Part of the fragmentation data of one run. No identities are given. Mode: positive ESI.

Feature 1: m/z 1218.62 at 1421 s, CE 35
strong (>30%): 421.48 437.20 439.21 583.07 597.34 600.73 601.43 602.38 613.26 614.82 615.54 632.06 746.93 758.87 764.12 775.99 776.83 907.87 909.01 1054.44 1070.37 1110.94

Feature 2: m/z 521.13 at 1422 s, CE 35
strong (>30%): 271.25 273.14 315.12 381.10 485.05 503.09
medium (5-30%): 195.09 272.11 274.13 297.15 339.13 383.12 467.17 504.11
weak (<5%): 316.21 363.19 365.05 382.44 441.01 486.12

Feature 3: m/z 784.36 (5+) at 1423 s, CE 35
strong (>30%): 956.22
medium (5-30%): 765.15 943.57 944.47 951.44 952.48 955.59
weak (<5%): 764.48 905.13 905.87 919.20 931.32 937.69 938.43 948.33 953.13 957.28

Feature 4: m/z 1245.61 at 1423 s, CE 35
strong (>30%): 419.34 437.35 455.23 595.38 613.18 631.09 775.30 793.26 937.09
medium (5-30%): 577.40 581.03 598.80 739.00 756.79 774.58 792.62 810.84 811.47 938.97 957.06 1082.86 1099.27

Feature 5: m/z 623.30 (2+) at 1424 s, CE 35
strong (>30%): 469.07 550.04 937.00
medium (5-30%): 282.22 291.11 309.08 379.11 387.96 397.08 437.30 455.12 460.06 461.09 470.02 541.93 599.07 607.23 631.09 761.26 775.10 811.18 957.08

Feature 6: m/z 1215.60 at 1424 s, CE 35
strong (>30%): 379.14 419.48 437.55 595.43 631.20 757.08 762.75 775.33 906.87 909.03 1005.02 1053.18
medium (5-30%): 407.55 436.81 441.05 594.66 613.32 693.01 739.19 761.12 764.83 1069.35

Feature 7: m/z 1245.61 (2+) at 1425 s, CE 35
strong (>30%): 419.49 437.29 455.27 595.29 631.08 775.05 793.29 936.99 1083.20
medium (5-30%): 401.43 581.21 599.33 613.23 739.12 757.14 792.51 811.15 921.03 938.38 939.12 1099.22 1390.81

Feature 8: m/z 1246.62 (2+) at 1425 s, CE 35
strong (>30%): 419.36 437.35 595.29 613.08 631.16 775.07 793.05 937.16 938.18 1083.04 1099.15
medium (5-30%): 455.26 581.26 599.20 632.26 739.16 756.98 811.18 936.56 939.08 1082.38 1100.19

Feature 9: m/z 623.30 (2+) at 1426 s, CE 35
strong (>30%): 469.04 550.01 775.12 936.94
medium (5-30%): 282.27 291.08 300.05 308.92 379.07 387.93 397.02 437.21 455.06 459.97 460.94 470.04 541.93 581.14 599.08 761.25 811.21 957.35

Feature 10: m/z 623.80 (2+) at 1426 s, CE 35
strong (>30%): 469.17 550.32 937.04
medium (5-30%): 291.10 379.28 397.17 413.41 455.22 459.93 460.85 470.29 542.20 549.70 581.12 599.09 607.42 761.17 762.21 775.09 811.13 938.16 957.01

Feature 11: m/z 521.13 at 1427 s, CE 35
strong (>30%): 271.13 273.18 503.07
medium (5-30%): 195.18 272.29 297.09 315.21 339.18 381.24 383.23 485.10
weak (<5%): 274.22 382.19 433.08 467.17 475.13 504.14

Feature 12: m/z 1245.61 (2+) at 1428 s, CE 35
strong (>30%): 419.40 437.43 595.45 630.99 739.17 775.13 793.11 937.25 1082.78 1099.09
medium (5-30%): 455.36 581.14 599.02 600.83 613.46 756.93 811.18 921.00 936.61 938.63 939.24 1083.44

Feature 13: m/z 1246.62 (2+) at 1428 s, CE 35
strong (>30%): 437.29 595.36 631.11 775.01 793.11 937.18 1083.10 1099.09
medium (5-30%): 419.29 438.43 455.25 581.19 599.19 613.32 738.90 744.87 776.09 794.08 811.09 936.50 938.35 939.11

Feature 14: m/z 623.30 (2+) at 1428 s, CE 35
strong (>30%): 469.11 541.87 550.02 937.06
medium (5-30%): 282.18 379.03 388.10 396.96 411.37 437.45 454.15 455.15 460.05 461.13 581.07 599.12 607.46 631.01 761.17 775.12 811.25 957.10

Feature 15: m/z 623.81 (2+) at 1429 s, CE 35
strong (>30%): 469.22 542.27 550.05 607.28
medium (5-30%): 379.23 388.09 395.28 397.18 413.37 454.05 455.28 460.07 460.88 550.71 593.27 599.07 761.10 775.10 776.12 811.15 937.06 938.19

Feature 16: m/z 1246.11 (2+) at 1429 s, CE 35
strong (>30%): 419.43 437.31 595.37 613.24 631.07 775.10 793.21 937.05 1099.11
medium (5-30%): 407.24 455.32 581.13 599.15 739.08 757.23 792.59 811.22 938.15 939.07 1082.67 1083.29 1163.97

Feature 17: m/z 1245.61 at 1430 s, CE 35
strong (>30%): 419.45 437.33 595.30 613.06 631.05 774.98 793.19 937.04 1083.05 1099.07
medium (5-30%): 379.46 455.13 581.15 601.12 696.79 738.98 811.27 939.07 957.26 966.65 1121.25 1213.51

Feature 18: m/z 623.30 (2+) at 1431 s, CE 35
strong (>30%): 469.02 541.99 549.95 607.25 936.89
medium (5-30%): 305.12 379.08 381.33 395.34 396.96 411.34 413.26 437.48 455.01 459.93 460.88 599.36 761.13 775.11 811.14 937.58 957.12

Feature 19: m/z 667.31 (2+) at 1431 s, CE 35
strong (>30%): 503.96 594.10
medium (5-30%): 375.13 407.07 416.14 425.09 470.10 480.42 495.36 498.01 504.69 512.93 565.35 601.09 615.23 813.21 849.20 850.16 938.92 939.80 1025.23
weak (<5%): 776.62

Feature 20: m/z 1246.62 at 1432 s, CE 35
strong (>30%): 419.37 437.45 595.29 631.07 775.04 793.11 937.11 1082.83 1099.26
medium (5-30%): 379.42 455.09 599.37 612.98 739.25 756.70 776.12 794.17 811.12 938.08 939.08 1083.87 1100.24

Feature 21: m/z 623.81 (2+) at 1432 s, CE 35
strong (>30%): 413.27 469.20 607.31
medium (5-30%): 363.41 378.99 381.11 395.34 397.33 411.31 460.01 461.14 470.28 541.96 542.66 550.00 550.70 593.42 599.17 774.87 811.21 937.10 938.23

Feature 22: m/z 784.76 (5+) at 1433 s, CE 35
strong (>30%): 956.10
medium (5-30%): 764.84 943.50 944.23 955.39
weak (<5%): 765.60 919.76 931.27 937.95 944.93 948.70 951.16 952.14 952.83

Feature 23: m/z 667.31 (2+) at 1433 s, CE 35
strong (>30%): 504.05 594.01
medium (5-30%): 230.95 375.09 407.04 416.09 470.03 498.11 512.99 555.26 565.41 583.29 594.67 813.24 831.13 849.19 939.03 959.13 1025.22
weak (<5%): 283.19 584.26 735.56

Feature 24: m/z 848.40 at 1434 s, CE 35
strong (>30%): 551.19 569.11 587.25 605.08
medium (5-30%): 275.23 303.00 321.05 338.78 345.04 357.10 437.23 473.36 586.54 606.15 606.78 813.14
weak (<5%): 293.60 384.27 465.50 532.71 552.12 568.47

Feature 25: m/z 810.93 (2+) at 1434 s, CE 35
strong (>30%): 666.14 680.13 736.44 737.15
medium (5-30%): 667.22 681.09 722.39 723.14 728.08 738.13 788.15 793.66 994.52 1065.54 1066.57 1164.57 1165.60 1166.68 1221.63 1222.67
weak (<5%): 727.39 789.01

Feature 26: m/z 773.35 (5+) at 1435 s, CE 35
strong (>30%): 941.29 942.02
medium (5-30%): 753.40 754.10 905.08 929.59 930.35 934.41 937.74 938.68
weak (<5%): 895.18 905.94 916.76 922.98 923.86 927.13

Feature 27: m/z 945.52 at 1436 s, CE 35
strong (>30%): 421.31 439.35 597.36 615.24
medium (5-30%): 381.50 403.41 422.58 423.48 441.33 457.28 535.29 553.36 571.26 579.24 581.39 599.32 600.34 616.88 729.30 747.39 797.19 798.26

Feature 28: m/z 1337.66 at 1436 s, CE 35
strong (>30%): 599.26 617.01 1191.34
medium (5-30%): 405.37 423.36 441.21 581.44 605.40 671.56 714.61 797.19 812.74 853.08 1189.03 1190.53
weak (<5%): 453.40 503.37 532.73 536.07 618.12 905.04 924.89

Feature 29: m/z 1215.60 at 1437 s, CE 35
strong (>30%): 419.35 437.44 455.29 595.35 613.05 631.22 763.02 775.24 907.11 909.14 1053.29
medium (5-30%): 577.22 581.14 601.08 630.21 739.24 756.99 908.20 937.09 1052.43 1069.14 1129.60

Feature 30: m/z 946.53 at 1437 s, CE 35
strong (>30%): 421.38 439.31 597.35 615.23
medium (5-30%): 381.47 403.34 409.29 422.45 423.44 440.29 457.26 535.41 553.37 571.16 572.34 579.39 580.28 589.00 598.35 616.36 764.97 798.09

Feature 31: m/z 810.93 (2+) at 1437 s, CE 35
strong (>30%): 679.85 680.53 736.63
medium (5-30%): 666.09 722.42 723.10 737.61 787.91 788.62 793.51 994.46 1065.54 1164.54 1165.56 1221.65 1222.60
weak (<5%): 667.13 681.49 727.89 792.89 1066.54 1166.65

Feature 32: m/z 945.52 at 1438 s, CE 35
strong (>30%): 421.32 439.33 597.28 615.30 797.13
medium (5-30%): 381.42 403.47 409.29 423.42 441.41 457.27 553.36 571.36 579.46 588.90 599.28 600.28 617.08 729.28 747.34 764.81 798.18

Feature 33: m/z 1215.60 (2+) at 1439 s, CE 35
strong (>30%): 407.50 419.41 437.30 455.32 595.29 613.28 631.07 739.12 762.75 763.43 775.01 777.21 907.01 1052.77 1069.11
medium (5-30%): 436.54 454.44 594.65 599.04 706.12 744.96 909.20

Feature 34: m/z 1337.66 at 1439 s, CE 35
strong (>30%): 423.72 581.50 599.36 617.04 1190.72 1191.38
medium (5-30%): 395.29 405.45 423.09 441.34 580.78 604.69 634.97 726.75 781.12 851.05 852.95 1174.76 1189.05 1246.05 1254.60 1282.43

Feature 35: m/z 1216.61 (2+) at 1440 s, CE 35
strong (>30%): 419.27 437.23 455.16 595.43 613.28 631.10 763.19 775.05 907.07 909.17 1053.12 1068.97
medium (5-30%): 581.05 599.17 601.24 739.29 745.28 756.65 776.25 780.96 908.48 1144.93

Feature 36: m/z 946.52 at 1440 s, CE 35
strong (>30%): 421.39 439.27 597.28 615.32
medium (5-30%): 381.39 403.36 422.38 423.39 424.34 440.31 457.32 553.30 571.34 572.38 579.35 580.41 588.97 598.33 600.26 616.28 764.93 798.15

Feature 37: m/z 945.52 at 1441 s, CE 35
strong (>30%): 421.34 439.31 457.37 579.42 597.30 615.41 797.07 798.13
medium (5-30%): 381.40 403.50 423.43 441.20 535.35 553.60 571.20 588.62 598.40 599.31 600.26 614.78 616.81 617.78

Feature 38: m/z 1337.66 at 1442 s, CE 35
strong (>30%): 423.39 441.32 581.39 599.38 617.03 1188.93 1189.85 1191.04 1307.52
medium (5-30%): 383.64 424.76 539.55 553.24 568.82 598.35 635.10 851.21 852.99 1155.45 1156.85 1158.58 1283.36

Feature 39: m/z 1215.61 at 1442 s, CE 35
strong (>30%): 419.51 437.27 612.96 631.09 739.22 763.06 775.00 907.10 908.75 1068.85
medium (5-30%): 454.95 455.69 583.52 587.42 595.44 601.28 607.19 613.67 649.15 781.18 1052.29 1053.07

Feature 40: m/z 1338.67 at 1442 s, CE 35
strong (>30%): 423.44 441.37 581.46 598.78 599.42 617.23 797.41 1190.20 1191.09
medium (5-30%): 406.66 582.57 604.86 616.30 618.22 635.14 778.89 817.33 853.00 999.61 1172.21 1192.11 1192.72

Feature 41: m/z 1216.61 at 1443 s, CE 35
strong (>30%): 419.33 437.22 455.26 595.23 601.10 613.14 631.16 757.11 762.99 775.00 907.47 908.80 1053.24 1069.17
medium (5-30%): 599.21 739.34 776.06 906.64 937.06 1052.44 1054.35 1114.37

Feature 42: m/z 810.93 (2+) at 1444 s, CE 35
strong (>30%): 680.12 736.56
medium (5-30%): 666.10 681.00 722.33 723.14 727.71 737.40 738.05 788.18 793.08 1065.54 1066.53 1164.62 1165.69 1166.64 1221.61 1222.64
weak (<5%): 789.18 793.94 994.55 995.63

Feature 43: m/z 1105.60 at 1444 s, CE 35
strong (>30%): 423.28 581.34 599.11 666.42 667.39 959.03 1045.59
medium (5-30%): 365.50 405.09 437.44 441.18 455.44 599.75 609.16 648.57 649.47 665.37 778.64 893.50 941.22 1085.65 1086.75

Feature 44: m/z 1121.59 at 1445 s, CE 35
strong (>30%): 1065.73
medium (5-30%): 423.48 441.24 581.42 599.44 603.15 666.52 959.09 994.55 1037.71 1085.74 1102.40 1105.77
weak (<5%): 405.36 582.47 585.60 779.04 863.44 975.77 1062.03 1095.79 1103.30

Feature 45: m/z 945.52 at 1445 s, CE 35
strong (>30%): 421.39 439.26 457.31 597.25 615.21 797.07
medium (5-30%): 381.21 422.30 423.55 440.26 441.27 517.52 571.23 579.42 589.13 598.30 599.32 600.25 606.28 616.61 764.95 798.03

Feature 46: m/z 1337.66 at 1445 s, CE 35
strong (>30%): 423.45 441.34 581.49 599.29 1189.10 1190.18 1191.18
medium (5-30%): 405.57 457.01 534.86 549.09 616.74 629.14 779.02 812.81 815.06 834.10 850.83 852.61 943.33 957.45 1309.17

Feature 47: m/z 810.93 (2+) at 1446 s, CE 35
strong (>30%): 680.14 736.66
medium (5-30%): 665.79 666.61 671.57 681.07 722.60 727.90 737.45 738.10 787.95 788.67 793.32 1065.53 1066.51 1164.51 1165.53 1221.59 1222.61
weak (<5%): 723.66 994.58 1166.56

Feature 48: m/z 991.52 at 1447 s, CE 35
strong (>30%): 437.58 455.27 473.31 595.23 613.15 631.22 648.88 829.15
medium (5-30%): 397.43 407.04 409.28 419.46 425.45 436.97 456.15 577.50 614.50 632.21 666.98 815.08 843.50 943.59

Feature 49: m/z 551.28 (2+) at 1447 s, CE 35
strong (>30%): 470.14 813.20
medium (5-30%): 283.34 292.09 324.30 325.33 371.07 373.30 379.95 388.99 461.07 583.17 615.51 633.07 778.34 779.39 795.14 814.17
weak (<5%): 380.74 438.62 495.00 988.68

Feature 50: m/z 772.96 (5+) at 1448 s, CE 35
strong (>30%): 942.00
medium (5-30%): 611.18 753.67 923.78 929.46 930.16 934.73 937.48 941.25
weak (<5%): 730.69 748.42 901.38 904.62 905.57 930.89 938.21 1206.19

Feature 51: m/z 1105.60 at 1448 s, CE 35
strong (>30%): 423.43 441.22 455.39 581.32 599.40 665.37 666.35 667.36 940.78 959.15 1045.59
medium (5-30%): 486.59 487.28 585.27 598.21 609.43 648.16 649.38 777.88 778.84 1010.70 1085.42

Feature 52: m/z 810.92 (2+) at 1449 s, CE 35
strong (>30%): 679.85 736.69
medium (5-30%): 666.18 680.56 722.61 737.63 787.91 788.70 793.41 1065.47 1164.62 1165.59 1166.52 1221.53 1222.59
weak (<5%): 308.10 681.49 723.60 728.03 789.65 794.05 1066.57

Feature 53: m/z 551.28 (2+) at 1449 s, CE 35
strong (>30%): 470.20 778.32 813.28
medium (5-30%): 283.13 292.14 301.04 324.24 380.03 388.98 439.16 495.11 632.34 779.36 795.11 814.19 859.57 988.35
weak (<5%): 184.18 373.01 380.68 535.93 989.67

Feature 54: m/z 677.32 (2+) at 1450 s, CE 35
strong (>30%): 975.11
medium (5-30%): 343.09 360.54 378.90 439.31 457.57 494.20 511.30 527.06 533.29 573.46 594.73 595.60 611.63 615.50 658.46 795.11 813.04 976.21 1028.73 1096.61 1106.85

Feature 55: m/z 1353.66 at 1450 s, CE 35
strong (>30%): 615.32
medium (5-30%): 403.53 420.66 421.28 421.89 423.33 439.57 469.15 579.59 581.47 597.39 610.11 633.01 797.11 817.25 835.46 847.46 852.94 905.43 974.77 991.21 1264.56

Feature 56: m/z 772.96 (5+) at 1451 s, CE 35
strong (>30%): 941.59 942.31
medium (5-30%): 611.27 753.38 904.85 929.55 934.35 937.47 938.18
weak (<5%): 730.48 747.54 754.06 905.76 912.57 923.90 930.38 938.99 943.16 1183.70

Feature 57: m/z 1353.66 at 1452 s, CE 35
strong (>30%): 439.30 457.30 597.24 615.37
medium (5-30%): 399.25 421.42 440.36 571.29 579.45 599.29 633.15 812.77 815.72 835.41 861.40 1009.12 1029.32 1156.67 1191.05 1207.33 1271.57 1311.21

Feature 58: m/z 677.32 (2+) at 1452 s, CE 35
strong (>30%): 975.10
medium (5-30%): 247.06 265.40 361.16 378.94 581.15 587.17 596.45 641.85 813.09 957.20 976.07 1029.58
weak (<5%): 212.02 272.32 399.80 615.28 640.68 852.91 1044.16 1105.70 1163.40

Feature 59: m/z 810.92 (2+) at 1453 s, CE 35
strong (>30%): 666.20 680.07 736.38 737.07
medium (5-30%): 667.06 681.12 722.42 723.14 727.74 738.04 788.11 789.02 793.66 994.53 995.53 1065.59 1066.59 1164.61 1165.66 1166.63 1221.62 1222.60

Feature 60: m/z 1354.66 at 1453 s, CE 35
strong (>30%): 439.32 457.50 615.48
medium (5-30%): 420.87 421.54 433.09 440.45 483.46 535.49 579.51 597.51 598.63 616.32 633.30 703.49 852.87 1011.52 1029.08 1181.69 1191.27 1271.32 1272.20

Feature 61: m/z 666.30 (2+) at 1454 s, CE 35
strong (>30%): 469.08 503.14 593.07 847.10
medium (5-30%): 388.08 397.15 415.03 423.93 512.08 542.02 563.22 581.15 585.01 593.68 599.11 811.32 829.17 937.16 1023.25 1024.14 1082.97
weak (<5%): 309.12

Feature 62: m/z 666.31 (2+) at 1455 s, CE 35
strong (>30%): 469.11 503.01 593.09 847.13 1023.07
medium (5-30%): 379.01 397.21 406.23 415.07 423.93 512.04 542.06 563.21 581.10 584.65 599.26 631.20 775.25 811.11 829.09 937.10 1024.19

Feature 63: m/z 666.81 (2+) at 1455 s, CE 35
strong (>30%): 469.21 593.15 1023.13
medium (5-30%): 397.16 406.40 415.19 423.88 497.13 503.02 503.69 511.99 541.92 585.11 775.09 811.27 829.11 847.10 848.29 937.01 1024.24
weak (<5%): 455.17 631.07

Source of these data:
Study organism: Glycine max
Mass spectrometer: LTQ-FT (Thermo Fisher Scientific)
This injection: organism: Glycine max; tissue: green seed; cultivar: Kamogawashichiri
Title: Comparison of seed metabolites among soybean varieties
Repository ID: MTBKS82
